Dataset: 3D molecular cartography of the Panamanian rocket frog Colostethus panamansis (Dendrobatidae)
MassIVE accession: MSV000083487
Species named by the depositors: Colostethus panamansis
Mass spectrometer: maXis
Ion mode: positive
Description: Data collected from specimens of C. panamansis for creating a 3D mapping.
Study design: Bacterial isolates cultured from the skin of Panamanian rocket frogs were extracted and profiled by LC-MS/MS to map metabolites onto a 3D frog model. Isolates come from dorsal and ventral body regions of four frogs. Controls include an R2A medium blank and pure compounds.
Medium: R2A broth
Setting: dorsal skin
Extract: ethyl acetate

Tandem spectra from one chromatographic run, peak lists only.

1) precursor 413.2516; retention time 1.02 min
216.142;999
234.153;281
198.135;199
377.229;144
217.142;107
395.245;104
232.140;58
306.136;57
378.229;48
144.113;47
214.123;43
199.135;37
379.241;35
180.118;33
288.134;28
258.164;27
136.079;26
197.152;21
379.207;21
156.086;20
276.145;19
152.086;19

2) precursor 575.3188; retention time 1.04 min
216.143;999
234.154;552
575.317;318
396.225;146
557.307;131
232.141;130
217.147;115
539.292;104
378.212;100
235.160;76
198.130;71
214.127;49
521.276;43
558.309;41
540.293;25
413.256;22
503.267;21
360.201;19
437.246;18
258.157;18
397.223;17
379.213;14

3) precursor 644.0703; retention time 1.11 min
258.927;999
122.933;930
226.973;661
242.949;635
232.927;370
274.900;367
207.070;360
641.360;355
124.934;298
174.953;295
302.925;280
248.913;262
521.301;257
191.092;254
300.922;248
106.956;238
260.926;227
642.351;214
430.974;205
394.921;198
244.952;196
158.982;194

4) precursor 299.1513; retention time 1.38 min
299.148;999
179.094;553
137.081;248
263.123;186
149.086;110
181.109;82
209.107;78
180.092;31
112.049;30
139.099;29
173.055;26
201.081;25
128.083;23
281.135;23
221.106;22
222.113;21
135.990;21
176.107;21
221.153;20
111.084;20
239.120;20
264.131;19

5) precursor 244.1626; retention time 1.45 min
185.109;999
155.095;305
157.111;253
140.082;137
228.143;133
244.161;122
98.069;99
167.096;98
112.088;95
186.110;91
115.062;78
156.115;61
214.148;53
227.134;52
127.099;49
137.084;46
209.111;42
168.103;40
184.127;35
113.046;34
138.086;29
110.080;28

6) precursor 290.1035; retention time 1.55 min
209.147;999
200.064;919
127.052;803
118.096;549
109.038;425
161.045;408
207.130;395
255.156;385
146.035;283
273.158;282
288.190;274
191.061;261
114.099;233
170.050;231
155.042;214
97.037;213
275.186;212
111.052;201
288.217;191
175.140;188
182.048;187
274.170;167

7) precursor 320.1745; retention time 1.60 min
237.108;999
140.080;800
237.140;266
285.133;252
189.106;231
141.079;197
122.037;175
243.114;168
175.090;160
193.111;151
124.050;148
190.110;143
320.172;138
110.081;132
267.115;130
114.060;127
195.091;127
303.148;127
175.133;123
225.112;116
153.083;115
152.047;115

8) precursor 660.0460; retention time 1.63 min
189.105;999
641.320;597
623.303;495
605.286;472
606.299;159
587.289;157
642.318;143
624.310;128
622.300;112
190.108;110
543.281;108
274.152;104
640.322;94
604.291;92
230.163;84
317.176;83
318.159;80
200.122;76
257.147;69
579.307;67
212.148;66
246.154;65

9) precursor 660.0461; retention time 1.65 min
641.315;999
189.105;613
605.293;537
623.304;519
642.322;434
624.313;353
587.286;301
606.303;274
543.286;263
622.306;258
318.164;253
300.151;210
604.290;202
274.154;201
643.313;181
640.320;179
230.160;175
461.227;158
561.309;154
194.141;150
621.350;122
200.124;120

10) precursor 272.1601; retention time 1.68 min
195.094;999
153.079;871
213.106;690
272.158;395
125.081;271
196.097;139
167.096;114
175.136;92
214.113;92
156.090;88
110.076;77
255.132;69
97.039;65
154.084;59
116.080;57
207.101;49
256.157;48
164.121;46
226.145;41
112.099;41
270.174;41
212.119;40

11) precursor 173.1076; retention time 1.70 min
116.081;999
112.084;375
117.086;163
98.071;96
127.096;68
114.052;36
115.048;35
98.093;32
135.099;32
115.086;28
95.069;28

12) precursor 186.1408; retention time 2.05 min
175.134;999
116.082;727
158.106;332
169.077;160
112.095;134
176.135;120
99.065;103
114.067;99
184.083;99
130.104;94
169.152;87
131.118;73
117.091;72
128.083;72
144.098;71
126.069;69
170.100;67
179.077;66
126.958;66
159.105;64
126.107;62
112.933;62

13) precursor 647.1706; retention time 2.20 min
112.060;999
324.088;189
644.062;135
113.065;134
155.100;102
346.071;89
631.319;82
595.296;77
394.203;76
577.273;75
564.289;71
467.233;71
565.282;67
593.285;64
613.315;61
526.042;60
301.167;59
219.133;57
270.193;57
255.166;55
101.034;53
452.446;52

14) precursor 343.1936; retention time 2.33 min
127.098;999
209.112;480
189.102;392
181.114;386
286.171;279
185.108;215
175.132;194
157.113;187
203.066;175
171.093;161
189.050;153
298.177;148
155.093;145
306.154;129
309.141;126
287.161;125
165.072;117
141.112;116
241.112;115
100.031;113
111.083;108
244.152;105

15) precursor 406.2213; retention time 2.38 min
322.166;999
320.189;819
225.145;720
195.130;592
254.173;568
205.118;500
223.128;284
141.078;262
253.141;250
404.242;244
350.198;177
321.197;175
127.096;174
173.109;169
167.096;165
187.118;165
255.155;164
185.113;163
324.217;155
189.102;144
224.131;144
235.126;136

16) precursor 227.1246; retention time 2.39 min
141.078;999
169.078;218
169.115;185
110.081;169
211.090;143
148.950;130
227.129;119
135.104;111
210.760;90
141.117;87
212.101;87
111.103;81
170.114;79
175.166;78
98.105;73
177.997;73
197.112;70
95.056;69
192.091;68
127.056;67
187.101;67
114.031;65

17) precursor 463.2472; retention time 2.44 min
379.195;999
205.116;952
253.140;804
233.115;534
235.131;508
244.151;495
409.207;483
304.160;324
236.128;311
380.196;311
155.094;296
281.137;274
138.067;264
263.128;264
254.143;228
127.097;190
147.088;168
334.174;152
226.140;140
167.095;137
136.048;132
199.091;132

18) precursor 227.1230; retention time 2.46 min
141.079;999
211.091;606
169.073;323
142.079;206
212.094;79
110.085;77
175.139;76
182.111;72
116.081;63
170.074;57
140.091;57
167.094;55
183.101;55
166.961;54
114.063;53
180.073;52
165.079;50
99.066;49
202.982;45
199.176;40
210.071;40
96.054;39

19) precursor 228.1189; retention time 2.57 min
141.079;999
211.092;261
167.094;102
196.078;99
169.077;95
108.089;73
140.085;71
182.108;53
213.102;46
175.136;44
125.084;43
139.103;39
142.080;38
171.096;36
168.092;35
141.116;33
136.090;32
212.103;30
124.096;29
144.091;28
158.100;28
127.095;28

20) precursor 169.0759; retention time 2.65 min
134.072;999
135.076;157
152.080;133
125.079;127
95.070;102
110.092;83
107.072;60
139.135;58
167.095;57
107.106;57
144.996;57
135.009;55

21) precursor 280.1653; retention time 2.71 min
216.142;999
262.154;188
217.151;169
162.981;157
244.139;151
198.135;148
212.126;133
96.089;132
174.987;127
245.146;120
234.156;114
255.165;111
180.112;97
150.106;92
246.062;87
138.101;85
156.119;85
110.076;82
116.084;80
123.088;80
191.112;80
176.083;79

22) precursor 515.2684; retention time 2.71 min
515.270;999
155.061;245
386.213;208
205.101;188
311.168;159
212.120;93
189.105;82
387.235;76
294.148;74
416.254;73
150.067;72
223.142;72
197.127;66
110.072;65
457.768;65
228.147;63
285.066;63
394.723;62
215.128;61
381.217;58
290.149;58
413.154;56

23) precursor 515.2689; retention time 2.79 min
515.267;999
155.058;271
386.209;230
311.175;121
205.099;101
344.190;73
498.239;70
269.100;63
294.144;62
456.219;62
115.095;60
127.095;55
130.099;53
156.067;53
170.063;51
230.165;50
172.082;47
351.177;45
281.109;44
197.114;44
461.182;43
422.257;41

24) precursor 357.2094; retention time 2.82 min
187.123;999
127.102;274
171.097;236
244.154;212
110.081;197
255.162;190
198.145;187
155.097;181
130.063;170
157.116;162
192.124;145
197.144;145
212.121;144
312.179;132
143.092;130
173.113;126
150.106;122
157.052;113
254.133;112
227.121;111
113.119;109
150.081;109

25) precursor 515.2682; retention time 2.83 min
515.269;999
386.213;200
205.103;172
187.089;145
311.176;130
112.097;118
155.059;107
172.089;102
323.184;90
317.124;87
351.169;78
197.115;74
225.142;74
115.094;70
169.123;69
294.154;65
173.108;64
227.132;64
215.132;62
266.149;58
246.132;56
251.136;55

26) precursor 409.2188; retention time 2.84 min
216.141;999
325.170;963
198.130;673
355.183;362
373.203;300
150.104;291
182.136;274
371.185;239
227.124;222
180.118;200
246.117;183
97.037;173
372.184;160
154.100;150
225.143;137
112.049;129
247.154;125
229.131;124
194.099;123
307.147;118
211.132;113
227.159;113

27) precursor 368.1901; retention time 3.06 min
332.165;999
350.174;913
188.109;451
169.074;343
244.103;282
333.169;218
175.134;195
227.128;186
206.122;181
109.039;168
170.079;152
110.084;141
173.141;137
235.132;132
130.094;130
285.115;130
234.118;128
351.182;127
212.111;124
342.203;117
97.038;115
198.097;112

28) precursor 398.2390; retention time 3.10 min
110.081;999
223.177;671
178.152;300
398.238;201
224.178;178
251.170;160
212.116;153
241.128;144
189.111;136
359.215;129
281.209;108
211.132;105
102.077;102
281.988;101
380.049;99
155.989;97
193.082;97
209.146;95
215.118;95
136.048;94
245.065;88
192.123;87

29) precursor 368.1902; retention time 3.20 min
350.179;999
188.105;715
332.163;583
216.110;208
333.169;195
140.084;186
234.121;185
284.136;169
129.116;150
173.147;140
110.081;124
286.148;120
206.124;118
200.107;116
254.130;113
278.131;113
170.094;111
260.110;108
244.104;99
177.112;97
296.135;97
166.066;93

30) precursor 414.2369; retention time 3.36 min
244.151;999
171.092;480
301.176;382
155.097;346
189.103;327
127.097;305
147.090;253
143.096;228
286.165;175
141.116;163
227.126;160
414.239;152
245.153;130
217.140;125
169.113;114
268.152;104
311.201;104
172.092;100
339.200;88
211.127;88
170.117;86
284.160;73

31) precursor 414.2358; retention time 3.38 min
244.151;999
301.180;286
171.092;281
155.094;276
127.099;225
414.237;221
147.088;200
169.113;163
211.125;160
189.106;129
245.156;126
396.215;112
226.136;103
227.122;96
286.164;96
141.112;91
143.095;73
311.202;71
175.136;66
115.093;65
110.081;64
192.125;63

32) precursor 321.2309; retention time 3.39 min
237.180;999
112.060;403
164.123;377
238.192;208
176.128;175
194.136;134
267.189;121
132.095;120
285.214;117
140.124;99
110.081;99
144.114;83
195.098;83
128.116;82
175.139;80
124.093;77
159.126;77
142.137;75
155.967;74
218.073;72
172.130;71
159.107;70

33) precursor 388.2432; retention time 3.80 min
179.134;999
304.194;963
209.147;517
207.133;483
305.196;196
180.135;188
125.083;166
316.196;121
334.207;108
370.231;86
226.176;75
352.220;71
208.135;59
210.151;51
388.244;47
153.080;43
191.135;39
181.146;38
335.208;30
306.204;29
271.171;28
269.196;28

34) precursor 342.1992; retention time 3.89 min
245.134;999
342.198;228
246.135;146
190.107;136
323.185;121
227.126;117
181.115;113
236.096;100
242.139;86
239.116;83
211.093;80
212.136;80
136.087;79
235.098;77
98.070;76
110.086;76
244.150;75
195.097;72
166.959;71
240.159;71
111.068;70
278.158;70

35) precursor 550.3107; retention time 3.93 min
514.288;999
209.145;460
496.269;350
304.194;287
515.292;263
179.135;206
436.244;198
532.294;196
334.203;185
207.133;173
352.218;166
372.222;147
497.284;121
316.195;120
550.310;102
412.246;98
335.204;94
437.247;92
351.213;87
125.082;87
238.173;84
166.101;82

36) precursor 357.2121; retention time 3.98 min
187.125;999
127.098;409
171.095;335
143.095;318
244.153;301
155.093;285
147.072;161
125.083;127
357.208;93
188.132;82
203.123;80
227.122;79
164.098;68
297.171;67
196.151;62
339.200;61
129.114;58
225.159;56
287.177;55
197.150;53
195.162;52
209.150;50

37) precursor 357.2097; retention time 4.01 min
187.125;999
143.094;352
244.150;261
155.093;260
127.099;203
188.129;122
171.091;100
357.210;86
225.144;67
204.108;65
144.090;62
260.150;47
270.165;47
175.134;45
164.096;45
161.082;44
128.078;43
212.147;42
173.110;42
141.084;40
211.136;39
110.083;39

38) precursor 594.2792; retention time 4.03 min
189.103;999
370.157;253
281.100;212
251.088;201
322.130;185
540.261;149
278.134;149
180.083;121
299.118;121
556.277;121
260.146;118
352.138;114
324.148;113
218.086;112
162.070;111
150.069;107
308.164;106
290.154;106
521.274;102
444.217;95
538.266;93
152.084;89

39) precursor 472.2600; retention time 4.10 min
472.256;999
343.204;204
205.099;179
268.166;167
209.110;120
226.138;98
170.059;96
308.163;89
251.136;85
187.089;78
258.160;73
280.165;70
159.089;68
129.080;64
152.094;61
200.114;61
181.116;61
244.127;59
359.206;59
157.108;55
112.093;54
456.278;54

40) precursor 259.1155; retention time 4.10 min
195.094;999
213.107;369
167.097;340
241.101;161
259.113;157
149.082;146
168.096;116
121.086;115
223.091;78
214.107;65
142.106;64
122.090;55
256.977;53
98.991;52
112.049;50
196.100;45
152.068;45
150.086;44
112.096;44
186.150;41
255.159;40
130.078;39

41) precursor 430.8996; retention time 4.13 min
270.953;999
252.941;475
159.128;249
234.929;224
350.938;146
154.957;140
172.966;128
288.964;127
190.980;109
187.129;108
160.131;99
334.187;92
136.945;92
185.146;83
247.149;73
316.183;73
201.145;68
318.918;63
229.139;60
354.211;60
333.184;58
213.110;54

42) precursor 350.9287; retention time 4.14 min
270.953;999
234.929;354
252.940;332
190.981;212
172.962;189
136.945;110
288.967;105
208.991;104
268.914;93
154.953;86
342.736;73
144.076;70
104.069;68
127.045;67
113.101;54
98.996;52
180.051;50
109.036;50
183.131;50
172.096;49
271.958;49
155.050;49

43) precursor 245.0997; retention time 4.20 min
113.045;999
96.016;237
113.094;116
169.085;64
124.089;63
128.065;56
99.065;53
127.061;38
114.043;36
110.072;36

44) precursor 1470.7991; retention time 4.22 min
196.978;999
392.949;857
294.965;844
490.938;795
588.925;599
686.910;460
784.890;222
980.877;112
882.880;111
441.075;102
98.995;96
1078.853;90
590.925;52
295.018;51
279.070;44
649.906;41
492.935;40
1274.818;39
315.721;38
975.991;36
755.620;34
394.952;33

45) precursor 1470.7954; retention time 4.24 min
294.967;999
196.980;950
392.950;914
490.938;895
588.923;861
686.911;296
784.911;165
882.878;120
1078.845;119
590.950;82
343.082;70
980.871;64
588.985;58
198.986;55
472.249;53
1080.826;51
296.979;48
388.242;44
1193.878;42
277.111;42
393.003;42
441.108;41

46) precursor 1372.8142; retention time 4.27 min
392.952;999
490.941;803
294.965;759
196.979;565
588.923;370
686.909;198
784.892;166
882.885;77
441.070;65
245.096;54
98.993;42
982.876;33
113.047;30
686.774;29
435.297;29
980.863;29
685.173;28
163.074;27
394.975;26
626.876;26
302.206;25
116.022;25

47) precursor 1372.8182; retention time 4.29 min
294.966;999
392.949;941
490.936;676
196.980;439
588.921;351
686.915;282
784.900;95
245.103;85
441.074;71
343.081;68
882.881;59
590.934;54
492.955;52
980.863;45
892.135;35
639.217;34
442.082;30
540.714;26
1078.881;26
833.010;26
98.996;26
225.041;25

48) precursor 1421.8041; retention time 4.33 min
196.979;999
294.965;905
588.924;532
392.953;439
490.935;337
686.907;231
882.884;171
784.880;164
441.070;154
98.993;94
492.944;63
245.102;51
377.065;49
1078.849;47
343.079;47
584.733;43
637.036;43
735.038;42
980.858;42
678.243;41
539.055;38
113.047;36

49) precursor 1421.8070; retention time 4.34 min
294.967;999
392.953;952
196.979;793
490.935;779
686.908;311
588.927;282
784.909;168
245.097;140
441.074;109
882.876;91
100.997;73
343.090;71
686.837;61
486.233;48
667.340;47
98.995;46
739.832;46
145.073;45
344.166;41
981.860;37
196.945;37
980.906;36

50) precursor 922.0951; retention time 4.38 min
922.094;999
430.902;569
350.928;324
332.918;89
528.895;80
373.945;52
679.039;44
314.146;39
435.760;39
350.865;36
434.875;34
448.935;34
136.949;30
416.896;30
525.658;30
576.339;30
434.801;29
514.889;29
819.432;29
476.268;28
432.190;28

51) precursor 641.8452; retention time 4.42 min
365.897;999
347.882;928
445.872;446
285.925;218
368.896;195
267.907;177
249.900;140
366.907;121
268.923;108
250.905;105
443.875;89
285.882;83
152.070;79
350.898;75
288.931;74
98.992;74
392.703;74
350.941;71
358.925;71
496.200;69
283.833;67
153.081;66

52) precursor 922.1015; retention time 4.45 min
922.092;999
430.904;354
350.929;341
332.918;156
528.898;94
480.291;63
427.854;57
382.165;50
136.949;46
430.119;46
527.293;44
234.937;41
526.787;40
919.961;39
431.248;38
337.205;38
487.236;38
416.894;36
480.192;36
384.737;35
658.042;35
583.253;33

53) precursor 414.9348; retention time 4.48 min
120.977;999
218.963;150
286.163;65
149.074;53
189.100;50
336.941;39
209.115;35
404.216;31
396.258;29
250.142;29
287.152;26
190.980;25
252.154;25
268.178;24
138.992;24
170.104;24
343.196;23
164.135;23
227.151;23
150.069;22
347.176;21
147.098;21

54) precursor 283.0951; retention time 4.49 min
185.109;999
139.096;308
186.112;175
111.102;139
167.094;129
157.112;129
205.954;96
140.100;75
96.088;63
95.095;56
200.133;55
236.129;51
168.098;50
227.887;50
117.066;49
164.070;48
191.123;48
195.126;47
145.109;46
228.167;46

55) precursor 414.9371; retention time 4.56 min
120.976;999
218.962;136
149.073;105
318.924;97
336.937;93
256.963;52
286.166;44
138.992;39
246.169;39
254.976;34
243.162;33
242.173;32
228.150;31
300.921;28
285.155;27
157.108;26
187.123;26
226.146;25
242.154;25
227.076;24
255.093;24
315.703;24

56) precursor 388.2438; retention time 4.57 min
304.194;999
179.134;881
207.132;468
209.147;436
334.209;207
238.180;206
352.217;162
210.148;141
388.239;136
208.135;130
305.203;93
175.134;84
129.117;75
153.084;70
149.094;67
275.159;65
370.223;63
354.223;62
151.113;56
276.196;56
272.903;53
146.116;52

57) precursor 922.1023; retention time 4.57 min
922.096;999
430.901;435
350.927;241
234.939;64
445.868;54
332.914;50
531.983;50
334.687;49
270.951;49
528.874;49
528.907;49
657.348;45
448.927;45
434.002;41
483.802;41
729.725;40
432.904;40
429.271;39
368.945;38
533.990;38
790.088;37
337.113;32

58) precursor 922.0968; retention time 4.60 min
922.096;999
430.899;368
350.929;240
196.985;89
531.987;85
433.994;79
136.947;75
432.919;75
436.280;71
790.074;61
333.202;60
436.871;59
528.897;58
373.701;57
448.909;53
324.688;52
338.920;49
196.964;48
436.913;47
334.193;47
434.990;46
445.874;45

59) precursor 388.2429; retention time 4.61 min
179.133;999
304.195;731
209.146;519
207.131;378
305.198;248
180.139;169
210.149;149
334.209;140
238.175;137
208.137;131
181.151;106
370.230;94
352.226;90
226.172;63
316.198;61
191.111;60
335.207;55
276.184;54
205.117;48
100.091;47
317.216;46
129.111;46

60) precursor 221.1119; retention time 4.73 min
130.076;999
157.092;983
132.057;710
158.072;410
131.075;175
175.102;161
203.095;96
154.955;91
133.062;88
176.101;76
190.976;74
146.074;64
172.963;64
159.104;55
161.114;55
196.089;55
158.112;53
121.114;50
125.013;50
190.065;49
124.023;46
